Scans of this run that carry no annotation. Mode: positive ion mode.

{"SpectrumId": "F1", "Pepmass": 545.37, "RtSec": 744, "moz": [96.28,129.99,137.02,173.42,270.98,273.07,297.82,305.14,382.04,414.85,432.87,456.83,480.80,481.24,487.35,512.31,523.95,543.21,543.39,545.33,545.39,545.46], "abundance": [50,57,50,61,55,47,68,58,53,49,49,57,59,84,50,50,64,65,59,65,100,61]}

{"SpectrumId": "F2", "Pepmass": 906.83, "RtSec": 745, "moz": [158.96,216.93,226.95,242.08,337.03,362.93,380.61,437.19,577.73,623.21,634.91,639.94,770.87,772.16,788.30,828.70,836.30,849.96,850.46,851.30,889.01,906.57], "abundance": [30,31,100,26,18,17,25,19,20,19,17,17,39,18,17,17,23,17,21,19,18,17]}

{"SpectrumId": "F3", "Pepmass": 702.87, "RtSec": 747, "moz": [158.96,216.92,226.95,362.05,362.93,362.98,364.94,371.17,430.91,438.87,460.81,474.88,487.01,498.90,510.09,541.11,612.42,621.91,622.79,634.88,654.69,700.53], "abundance": [18,15,70,18,16,17,15,19,100,22,15,15,19,23,18,14,19,19,15,28,14,15]}

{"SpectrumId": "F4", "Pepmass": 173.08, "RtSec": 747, "moz": [114.24,130.06,146.10,150.98,153.13,157.09,158.10,160.10,173.08,173.10], "abundance": [59,62,60,57,64,64,100,88,66,50]}

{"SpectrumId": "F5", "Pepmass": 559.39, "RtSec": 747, "moz": [176.27,216.92,220.92,226.95,280.91,288.95,330.85,352.89,357.15,376.89,444.87,466.86,482.20,488.88,492.86,494.13,556.85,557.12,557.42,559.09,559.38,559.49], "abundance": [18,23,20,18,17,20,18,19,22,18,21,18,26,22,18,21,19,19,18,25,100,18]}

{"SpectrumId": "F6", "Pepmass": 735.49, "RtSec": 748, "moz": [120.98,158.97,226.95,227.95,305.96,354.87,369.90,376.80,382.93,410.85,413.31,414.29,462.96,467.89,534.04,543.83,595.30,668.38,687.80,732.48,733.54,735.49], "abundance": [35,35,72,34,35,38,34,50,58,49,41,42,42,38,44,39,40,49,35,41,61,100]}

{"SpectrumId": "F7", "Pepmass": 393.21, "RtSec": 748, "moz": [98.07,131.99,134.10,150.09,158.96,169.04,185.02,191.06,193.08,197.98,226.95,251.17,259.15,259.94,262.88,266.97,322.25,329.24,390.34,393.21,393.29,393.33], "abundance": [63,48,67,33,49,42,54,47,54,60,39,47,31,64,48,46,63,39,31,100,56,39]}

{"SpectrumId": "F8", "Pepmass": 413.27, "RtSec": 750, "moz": [165.07,208.94,226.95,256.06,278.90,295.12,300.90,301.90,340.19,345.12,348.24,362.15,366.38,368.87,371.17,371.19,371.27,386.89,411.30,411.33,413.29,413.34], "abundance": [33,37,37,28,43,38,32,29,46,31,42,34,35,49,30,41,41,33,46,34,100,34]}

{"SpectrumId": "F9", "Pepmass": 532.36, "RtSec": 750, "moz": [124.18,127.66,158.97,167.01,203.69,226.95,227.97,242.93,259.10,262.90,301.21,305.28,367.13,416.91,422.78,471.80,483.89,489.81,503.12,529.38,530.38,532.37], "abundance": [31,39,33,44,28,100,26,27,28,37,35,31,39,31,39,28,28,28,34,27,29,41]}

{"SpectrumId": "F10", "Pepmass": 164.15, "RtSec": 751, "moz": [102.44,120.13,121.10,122.10,128.33,133.09,146.10,147.10,150.12,162.12,164.15], "abundance": [49,38,43,40,33,48,38,34,43,34,100]}

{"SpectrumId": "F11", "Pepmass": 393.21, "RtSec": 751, "moz": [95.07,96.59,122.10,149.02,158.97,217.07,255.97,319.16,339.16,347.91,389.87,393.22], "abundance": [50,77,79,100,48,83,75,88,10,48,67,94]}

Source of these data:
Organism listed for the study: Montastraea annularis
Acquired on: maXis
Method: maXis
Title: M annularis microbial community isolates
Tags: proteomics
Accession: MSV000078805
